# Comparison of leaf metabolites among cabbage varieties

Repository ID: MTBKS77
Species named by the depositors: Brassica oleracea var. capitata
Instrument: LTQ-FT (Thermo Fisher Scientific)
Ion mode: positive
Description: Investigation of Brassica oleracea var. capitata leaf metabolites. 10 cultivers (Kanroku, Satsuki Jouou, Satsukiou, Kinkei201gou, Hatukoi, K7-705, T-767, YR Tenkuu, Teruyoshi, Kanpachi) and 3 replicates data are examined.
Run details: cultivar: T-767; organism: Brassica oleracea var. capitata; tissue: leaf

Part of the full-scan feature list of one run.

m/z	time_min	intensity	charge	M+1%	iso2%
479.296	38.88	3.5e4	-	-	-
540.593	38.88	1.6e4	-	-	-
1104.705	38.88	1.3e4	-	-	-
541.281	38.92	2.4e4	-	-	-
478.277	38.92	1.6e4	-	-	-
308.000	38.95	2.1e4	-	-	-
1101.767	38.95	8.2e3	-	-	-
309.997	38.98	1.8e4	-	-	-
1121.731	38.98	1.5e4	-	-	-
341.250	39.01	9.2e3	-	-	-
376.021	39.01	6.5e3	-	-	-
249.206	39.05	1.9e4	-	-	-
309.997	39.05	1.8e4	-	-	-
198.185	39.05	8.0e3	-	-	-
811.876	39.05	7.0e3	-	-	-
1124.722	39.08	1.3e4	-	-	-
607.264	39.11	2.1e4	-	-	-
810.453	39.11	9.7e3	-	-	-
378.017	39.11	8.2e3	-	-	-
470.357	39.14	3.1e4	-	-	-
610.273	39.14	2.3e4	-	-	-
1146.753	39.14	7.8e3	-	-	-
382.035	39.17	5.6e3	-	-	-
382.029	39.24	2.4e4	-	-	-
726.345	39.24	1.3e4	-	-	-
609.314	39.24	8.0e3	-	-	-
608.267	39.24	8.0e3	-	-	-
381.035	39.27	3.4e4	-	-	-
249.206	39.27	2.3e4	-	-	-
1123.751	39.27	9.7e3	-	-	-
235.185	39.27	7.9e3	-	-	-
315.093	39.33	1.8e4	-	-	-
1101.618	39.33	1.6e4	-	-	-
1119.650	39.33	1.4e4	-	-	-
377.046	39.33	1.1e4	-	-	-
541.281	39.36	3.3e4	-	-	-
253.086	39.36	3.0e4	-	-	-
382.029	39.36	2.1e4	-	-	-
381.035	39.39	3.2e4	-	-	-
495.114	39.45	1.1e4	-	-	-
